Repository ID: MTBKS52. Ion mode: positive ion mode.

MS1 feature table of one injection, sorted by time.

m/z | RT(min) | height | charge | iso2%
443.340 | 16.68 | 2.3e1 | - | -
136.015 | 16.68 | 1.4e1 | - | -
579.557 | 16.68 | 3.3e1 | - | -
103.955 | 16.68 | 2.6e1 | - | -
508.481 | 16.68 | 2.4e1 | - | -
341.272 | 16.68 | 1.6e1 | - | -
313.237 | 16.69 | 3.3e1 | - | -
141.958 | 16.69 | 3.1e1 | - | -
647.628 | 16.69 | 2.2e1 | - | -
660.643 | 16.70 | 3.5e1 | - | -
602.558 | 16.70 | 3.4e1 | - | -
658.628 | 16.70 | 3.0e1 | - | -
595.591 | 16.70 | 2.6e1 | - | -
492.444 | 16.70 | 2.1e1 | - | -
678.694 | 16.70 | 1.9e1 | - | -
136.021 | 16.70 | 1.6e1 | - | -
594.596 | 16.71 | 5.9e1 | - | -
646.616 | 16.71 | 4.6e1 | - | -
663.446 | 16.71 | 2.7e1 | - | -
565.544 | 16.71 | 2.4e1 | - | -
496.478 | 16.71 | 2.3e1 | - | -
498.499 | 16.71 | 2.1e1 | - | -
569.582 | 16.71 | 1.8e1 | - | -
182.981 | 16.71 | 1.6e1 | - | -
452.408 | 16.71 | 1.5e1 | - | -
604.577 | 16.72 | 5.5e1 | - | -
588.543 | 16.72 | 2.9e1 | - | -
621.611 | 16.72 | 2.7e1 | - | -
572.512 | 16.72 | 2.3e1 | - | -
575.539 | 16.72 | 1.6e1 | - | -
692.691 | 16.72 | 1.3e1 | - | -
580.569 | 16.73 | 5.1e1 | - | -
596.607 | 16.73 | 4.8e1 | - | -
610.626 | 16.73 | 4.1e1 | - | -
662.639 | 16.73 | 3.5e1 | - | -
593.574 | 16.73 | 2.8e1 | - | -
466.421 | 16.73 | 2.1e1 | - | -
652.677 | 16.73 | 2.1e1 | - | -
624.628 | 16.73 | 3.8e1 | - | -
656.598 | 16.73 | 2.0e1 | - | -
561.505 | 16.73 | 1.7e1 | - | -
534.498 | 16.74 | 3.4e1 | - | -
385.292 | 16.74 | 3.0e1 | - | -
664.669 | 16.74 | 2.2e1 | - | -
577.385 | 16.74 | 1.4e1 | - | -
524.506 | 16.75 | 3.2e1 | - | -
614.549 | 16.75 | 2.6e1 | - | -
560.509 | 16.75 | 2.5e1 | - | -
539.520 | 16.75 | 2.4e1 | - | -
600.546 | 16.76 | 2.6e1 | - | -
546.497 | 16.76 | 2.3e1 | - | -
690.691 | 16.76 | 1.8e1 | - | -
392.289 | 16.77 | 4.3e1 | - | -
624.206 | 16.77 | 2.2e1 | - | -
575.530 | 16.77 | 2.1e1 | - | -
103.960 | 16.78 | 2.5e1 | - | -
508.471 | 16.78 | 2.5e1 | - | -
526.419 | 16.78 | 2.0e1 | - | -
493.440 | 16.78 | 1.8e1 | - | -
527.422 | 16.78 | 1.7e1 | - | -
602.549 | 16.79 | 4.2e1 | - | -
554.564 | 16.79 | 3.9e1 | - | -
670.610 | 16.79 | 2.4e1 | - | -
499.398 | 16.79 | 2.2e1 | - | -
559.494 | 16.79 | 1.9e1 | - | -
357.257 | 16.79 | 3.5e1 | - | -
102.125 | 16.79 | 2.5e1 | - | -
250.178 | 16.79 | 1.3e1 | - | -
523.484 | 16.79 | 1.3e1 | - | -
548.509 | 16.80 | 4.6e1 | - | -
644.584 | 16.80 | 4.5e1 | - | -
676.654 | 16.80 | 3.1e1 | - | -
487.372 | 16.80 | 2.3e1 | - | -
672.644 | 16.80 | 2.3e1 | - | -
518.464 | 16.80 | 1.7e1 | - | -
594.594 | 16.81 | 6.9e1 | - | -
618.589 | 16.81 | 6.0e1 | - | -
313.233 | 16.81 | 3.8e1 | - | -
637.649 | 16.81 | 2.7e1 | - | -
527.549 | 16.81 | 1.3e1 | - | -
591.559 | 16.82 | 3.1e1 | - | -
763.533 | 16.82 | 2.1e1 | - | -
261.134 | 16.82 | 1.8e1 | - | -
613.542 | 16.82 | 1.4e1 | - | -
129.988 | 16.82 | 1.4e1 | - | -
604.580 | 16.83 | 5.5e1 | - | -
550.521 | 16.83 | 4.8e1 | - | -
674.647 | 16.83 | 3.2e1 | - | -
103.955 | 16.83 | 2.3e1 | - | -
599.521 | 16.83 | 1.9e1 | - | -
694.696 | 16.83 | 1.9e1 | - | -
490.424 | 16.83 | 1.8e1 | - | -
566.555 | 16.84 | 6.5e1 | - | -
582.590 | 16.84 | 5.4e1 | - | -
630.593 | 16.84 | 4.1e1 | - | -
662.656 | 16.84 | 3.4e1 | 1 | -
522.494 | 16.84 | 3.3e1 | - | -
371.292 | 16.84 | 3.2e1 | - | -
640.607 | 16.84 | 2.1e1 | - | -
479.429 | 16.84 | 1.7e1 | - | -
406.330 | 16.84 | 4.5e1 | - | -
602.574 | 16.84 | 3.0e1 | - | -
111.018 | 16.84 | 2.6e1 | - | -
556.572 | 16.84 | 2.5e1 | - | -
563.527 | 16.84 | 2.2e1 | - | -
751.523 | 16.84 | 2.0e1 | - | -
665.674 | 16.84 | 1.6e1 | - | -
445.316 | 16.85 | 3.0e1 | - | -
521.129 | 16.85 | 2.5e1 | - | -
493.449 | 16.85 | 2.3e1 | - | -
578.560 | 16.86 | 6.4e1 | - | -
564.197 | 16.86 | 5.5e1 | - | -
538.533 | 16.86 | 5.5e1 | - | -
636.638 | 16.86 | 5.3e1 | - | -
568.577 | 16.86 | 4.9e1 | - | -
576.543 | 16.86 | 4.7e1 | - | -
443.324 | 16.86 | 3.1e1 | - | -
623.631 | 16.86 | 2.6e1 | - | -
545.123 | 16.86 | 1.9e1 | - | -
544.478 | 16.86 | 1.7e1 | - | -
669.576 | 16.86 | 1.3e1 | - | -
646.615 | 16.87 | 4.2e1 | - | -
603.551 | 16.87 | 2.8e1 | - | -
690.663 | 16.87 | 2.7e1 | - | -
102.129 | 16.87 | 2.1e1 | - | -
570.597 | 16.87 | 1.9e1 | - | -
685.450 | 16.87 | 1.7e1 | - | -
716.687 | 16.87 | 1.5e1 | - | -
607.586 | 16.88 | 3.1e1 | - | -
644.607 | 16.88 | 2.8e1 | - | -
688.669 | 16.88 | 2.2e1 | - | -
608.603 | 16.89 | 6.8e1 | - | -
567.561 | 16.89 | 2.6e1 | - | -
704.688 | 16.89 | 2.5e1 | - | -
631.590 | 16.89 | 2.3e1 | - | -
628.574 | 16.89 | 2.2e1 | - | -
719.537 | 16.89 | 1.6e1 | - | -
514.543 | 16.89 | 1.5e1 | - | -
564.542 | 16.90 | 4.9e1 | - | -
650.643 | 16.90 | 3.9e1 | - | -
616.568 | 16.90 | 3.9e1 | - | -
562.525 | 16.90 | 3.7e1 | - | -
534.496 | 16.90 | 2.9e1 | - | -
577.545 | 16.90 | 2.6e1 | - | -
635.618 | 16.90 | 2.1e1 | - | -
182.192 | 16.90 | 4.3e1 | - | -
385.284 | 16.90 | 3.2e1 | - | -
102.126 | 16.90 | 3.1e1 | - | -
141.961 | 16.90 | 2.9e1 | - | -
584.592 | 16.90 | 2.3e1 | - | -
680.698 | 16.90 | 2.2e1 | - | -
273.167 | 16.90 | 2.2e1 | - | -
558.507 | 16.90 | 2.0e1 | - | -
494.469 | 16.90 | 1.9e1 | - | -
355.271 | 16.90 | 1.7e1 | - | -
427.286 | 16.90 | 1.6e1 | - | -
592.582 | 16.91 | 5.4e1 | - | -
526.535 | 16.91 | 3.5e1 | - | -
579.555 | 16.91 | 3.1e1 | - | -
129.985 | 16.91 | 1.9e1 | - | -
486.493 | 16.91 | 1.3e1 | - | -
581.575 | 16.92 | 3.3e1 | - | -
643.602 | 16.92 | 2.4e1 | - | -
586.526 | 16.92 | 2.3e1 | - | -
764.513 | 16.92 | 1.4e1 | - | -
552.544 | 16.93 | 5.6e1 | - | -
660.642 | 16.93 | 3.4e1 | - | -
217.104 | 16.93 | 2.6e1 | - | -
545.479 | 16.93 | 1.5e1 | - | -
594.585 | 16.94 | 6.9e1 | - | -
622.616 | 16.94 | 5.8e1 | - | -
636.625 | 16.94 | 4.8e1 | - | -
674.658 | 16.94 | 3.6e1 | - | -
313.233 | 16.94 | 3.3e1 | - | -
666.680 | 16.94 | 2.1e1 | - | -
579.400 | 16.94 | 1.8e1 | - | -
732.727 | 16.94 | 1.4e1 | - | -
620.602 | 16.95 | 6.2e1 | - | -
596.601 | 16.95 | 5.2e1 | - | -
582.596 | 16.95 | 4.8e1 | - | -
182.188 | 16.95 | 4.5e1 | - | -
385.298 | 16.95 | 3.2e1 | - | -
510.493 | 16.95 | 3.1e1 | - | -
551.536 | 16.95 | 3.0e1 | - | -
702.682 | 16.95 | 2.6e1 | - | -
617.568 | 16.95 | 2.5e1 | - | -
341.267 | 16.95 | 2.1e1 | - | -
544.475 | 16.95 | 1.6e1 | - | -
621.616 | 16.95 | 2.8e1 | - | -
670.615 | 16.95 | 2.3e1 | - | -
170.093 | 16.95 | 1.7e1 | - | -
600.553 | 16.95 | 1.7e1 | - | -
687.655 | 16.95 | 1.7e1 | - | -
503.418 | 16.95 | 1.6e1 | - | -
658.611 | 16.96 | 3.4e1 | - | -
537.511 | 16.96 | 2.8e1 | - | -
649.639 | 16.96 | 2.3e1 | - | -
455.366 | 16.96 | 1.5e1 | - | -
594.593 | 16.97 | 5.9e1 | - | -
604.569 | 16.97 | 5.7e1 | - | -
562.534 | 16.97 | 3.7e1 | - | -
616.568 | 16.97 | 3.2e1 | - | -
555.557 | 16.97 | 1.7e1 | - | -
654.587 | 16.97 | 1.3e1 | - | -
540.537 | 16.98 | 2.6e1 | - | -
129.990 | 16.98 | 1.5e1 | - | -
570.586 | 16.98 | 1.5e1 | - | -
534.488 | 16.99 | 3.1e1 | - | -
535.485 | 16.99 | 1.8e1 | - | -
376.313 | 17.01 | 5.7e1 | - | -
193.157 | 17.01 | 5.5e1 | - | -
211.169 | 17.01 | 4.4e1 | - | -
685.443 | 17.01 | 5.6e1 | - | -
254.248 | 17.01 | 5.5e1 | - | -
212.196 | 17.01 | 4.3e1 | - | -
323.318 | 17.01 | 3.1e1 | - | -
304.302 | 17.01 | 2.6e1 | - | -
175.149 | 17.02 | 4.5e1 | - | -
248.164 | 17.02 | 3.1e1 | - | -
390.294 | 17.02 | 2.7e1 | - | -
650.657 | 17.03 | 5.8e1 | - | -
959.588 | 17.03 | 3.1e1 | - | -
651.649 | 17.03 | 2.3e1 | - | -
527.410 | 17.03 | 2.3e1 | - | -
623.509 | 17.03 | 1.4e1 | - | -
109.102 | 17.03 | 1.4e1 | - | -
656.609 | 17.04 | 2.3e1 | - | -
515.428 | 17.04 | 2.1e1 | - | -
557.459 | 17.04 | 2.1e1 | - | -
624.636 | 17.05 | 4.3e1 | - | -
602.553 | 17.05 | 4.1e1 | - | -
593.580 | 17.05 | 3.8e1 | - | -
583.605 | 17.05 | 2.6e1 | - | -
533.367 | 17.05 | 1.9e1 | - | -
614.452 | 17.05 | 1.9e1 | - | -
658.621 | 17.06 | 4.3e1 | - | -
581.582 | 17.06 | 4.2e1 | - | -
674.647 | 17.06 | 3.8e1 | - | -
560.516 | 17.06 | 2.9e1 | - | -
564.550 | 17.06 | 6.9e1 | - | -
550.530 | 17.06 | 5.7e1 | - | -
552.543 | 17.06 | 5.6e1 | - | -
540.547 | 17.06 | 4.8e1 | - | -
660.632 | 17.06 | 3.9e1 | - | -
565.538 | 17.06 | 3.8e1 | - | -
391.290 | 17.06 | 3.5e1 | - | -
600.537 | 17.06 | 2.8e1 | - | -
666.700 | 17.06 | 2.7e1 | - | -
111.020 | 17.06 | 2.7e1 | - | -
505.440 | 17.06 | 2.6e1 | - | -
700.664 | 17.06 | 2.3e1 | - | -
503.409 | 17.06 | 2.2e1 | - | -
549.506 | 17.06 | 2.1e1 | - | -
149.021 | 17.06 | 1.8e1 | - | -
522.498 | 17.07 | 4.4e1 | - | -
690.688 | 17.07 | 3.0e1 | - | -
498.502 | 17.07 | 2.6e1 | - | -
687.649 | 17.07 | 2.2e1 | - | -
698.637 | 17.07 | 2.1e1 | - | -
716.713 | 17.07 | 1.9e1 | - | -
682.632 | 17.07 | 1.9e1 | - | -
564.541 | 17.08 | 6.3e1 | - | -
638.646 | 17.08 | 5.1e1 | - | -
664.668 | 17.08 | 3.9e1 | - | -
534.493 | 17.08 | 3.5e1 | - | -
647.620 | 17.08 | 3.4e1 | - | -
507.459 | 17.08 | 2.6e1 | - | -
677.489 | 17.08 | 2.2e1 | - | -
575.544 | 17.08 | 1.8e1 | - | -
226.947 | 17.08 | 1.7e1 | - | -
424.372 | 17.08 | 1.6e1 | - | -
616.566 | 17.09 | 4.7e1 | - | -
595.593 | 17.09 | 4.0e1 | - | -
574.527 | 17.09 | 3.8e1 | - | -
546.494 | 17.09 | 3.2e1 | - | -
459.310 | 17.09 | 2.9e1 | - | -
619.443 | 17.09 | 2.6e1 | - | -
626.549 | 17.09 | 2.5e1 | - | -
634.623 | 17.10 | 6.2e1 | 1 | -
357.264 | 17.10 | 5.0e1 | - | -
611.629 | 17.10 | 3.1e1 | - | -
313.242 | 17.10 | 2.9e1 | - | -
556.564 | 17.10 | 2.5e1 | - | -
648.639 | 17.11 | 5.4e1 | - | -
510.494 | 17.11 | 4.1e1 | - | -
526.515 | 17.11 | 4.1e1 | - | -
415.295 | 17.11 | 3.1e1 | - | -
570.589 | 17.11 | 3.0e1 | - | -
492.442 | 17.11 | 2.8e1 | - | -
496.481 | 17.11 | 2.7e1 | - | -
327.250 | 17.11 | 2.7e1 | - | -
506.452 | 17.11 | 2.4e1 | - | -
519.451 | 17.11 | 2.2e1 | - | -
393.311 | 17.11 | 1.9e1 | - | -
141.958 | 17.11 | 1.6e1 | - | -
652.655 | 17.12 | 3.7e1 | - | -
273.166 | 17.12 | 2.8e1 | - | -
704.699 | 17.12 | 2.6e1 | - | -
612.626 | 17.12 | 2.2e1 | - | -
665.662 | 17.12 | 2.0e1 | - | -
182.190 | 17.12 | 5.5e1 | - | -
401.281 | 17.12 | 5.1e1 | - | -
609.613 | 17.12 | 4.7e1 | - | -
621.615 | 17.12 | 4.2e1 | - | -
554.550 | 17.12 | 4.2e1 | - | -
567.556 | 17.12 | 3.4e1 | - | -
520.471 | 17.12 | 3.1e1 | - | -
102.129 | 17.12 | 2.7e1 | - | -
625.637 | 17.12 | 2.6e1 | - | -
583.600 | 17.12 | 2.5e1 | - | -
535.506 | 17.12 | 2.2e1 | - | -
541.548 | 17.12 | 2.0e1 | - | -
530.461 | 17.12 | 1.8e1 | - | -
515.438 | 17.12 | 1.6e1 | - | -
632.608 | 17.13 | 6.1e1 | - | -
406.331 | 17.13 | 3.4e1 | - | -
631.592 | 17.13 | 2.9e1 | - | -
684.621 | 17.13 | 2.6e1 | - | -
657.596 | 17.13 | 2.2e1 | - | -
158.965 | 17.13 | 1.6e1 | - | -
136.021 | 17.13 | 1.3e1 | - | -
650.644 | 17.14 | 5.4e1 | - | -
536.518 | 17.14 | 4.9e1 | - | -
487.366 | 17.14 | 4.5e1 | - | -
661.645 | 17.14 | 3.5e1 | - | -
489.420 | 17.14 | 1.6e1 | - | -
124.085 | 17.14 | 1.4e1 | - | -
538.524 | 17.15 | 5.6e1 | - | -
512.516 | 17.15 | 3.7e1 | - | -
526.424 | 17.15 | 2.2e1 | - | -
533.352 | 17.15 | 1.9e1 | - | -
576.545 | 17.16 | 6.0e1 | - | -
413.273 | 17.16 | 4.2e1 | - | -
355.285 | 17.16 | 2.9e1 | - | -
523.506 | 17.16 | 2.0e1 | - | -
618.592 | 17.17 | 6.7e1 | 1 | -
662.648 | 17.17 | 4.8e1 | - | -
583.586 | 17.17 | 2.7e1 | - | -
611.633 | 17.17 | 2.4e1 | - | -
525.508 | 17.17 | 2.1e1 | - | -
491.429 | 17.17 | 2.0e1 | - | -
665.460 | 17.17 | 5.2e1 | - | -
656.597 | 17.17 | 3.2e1 | - | -
406.325 | 17.17 | 2.6e1 | - | -
415.299 | 17.17 | 2.5e1 | - | -
706.506 | 17.17 | 2.4e1 | - | -
441.300 | 17.18 | 6.1e1 | 1 | -
593.572 | 17.18 | 3.8e1 | - | -
635.631 | 17.18 | 3.3e1 | - | -
670.622 | 17.18 | 3.0e1 | - | -
677.663 | 17.18 | 2.3e1 | - | -
648.643 | 17.19 | 6.2e1 | - | -
419.315 | 17.19 | 5.6e1 | - | -
624.638 | 17.19 | 5.0e1 | - | -
401.291 | 17.19 | 4.5e1 | - | -
721.516 | 17.19 | 3.4e1 | - | -
102.127 | 17.19 | 3.4e1 | - | -
537.515 | 17.19 | 3.0e1 | - | -
651.646 | 17.19 | 2.6e1 | - | -
584.603 | 17.19 | 1.9e1 | - | -
359.238 | 17.19 | 1.7e1 | - | -
408.360 | 17.19 | 1.7e1 | - | -
680.475 | 17.20 | 6.8e1 | - | -
736.538 | 17.20 | 6.1e1 | - | -
636.650 | 17.20 | 5.7e1 | - | -
524.515 | 17.20 | 5.3e1 | - | -
567.568 | 17.20 | 4.3e1 | - | -
522.499 | 17.20 | 4.1e1 | - | -
652.672 | 17.20 | 3.8e1 | - | -
700.657 | 17.20 | 3.3e1 | - | -
546.501 | 17.20 | 3.1e1 | - | -
722.520 | 17.20 | 2.8e1 | - | -
105.954 | 17.20 | 1.4e1 | - | -
554.561 | 17.21 | 5.6e1 | - | -
688.673 | 17.21 | 3.6e1 | - | -
690.681 | 17.21 | 3.2e1 | - | -
569.584 | 17.21 | 3.1e1 | - | -
556.587 | 17.21 | 3.1e1 | - | -
526.526 | 17.22 | 4.8e1 | - | -
487.363 | 17.22 | 4.4e1 | - | -
512.509 | 17.22 | 4.0e1 | - | -
637.629 | 17.22 | 3.3e1 | - | -
102.091 | 17.22 | 2.5e1 | - | -
355.287 | 17.23 | 2.6e1 | - | -
575.406 | 17.23 | 2.6e1 | - | -
273.162 | 17.23 | 2.3e1 | - | -
529.443 | 17.23 | 2.1e1 | - | -
535.501 | 17.23 | 2.1e1 | - | -
574.532 | 17.23 | 4.5e1 | - | -
401.281 | 17.23 | 4.3e1 | - | -
649.647 | 17.23 | 3.6e1 | - | -
705.517 | 17.23 | 3.0e1 | - | -
662.657 | 17.24 | 5.6e1 | - | -
630.583 | 17.24 | 4.8e1 | - | -
623.617 | 17.24 | 3.7e1 | - | -
494.461 | 17.24 | 2.9e1 | - | -
520.482 | 17.24 | 2.8e1 | - | -
586.544 | 17.24 | 2.6e1 | - | -
357.260 | 17.25 | 5.3e1 | - | -
635.622 | 17.25 | 3.7e1 | - | -
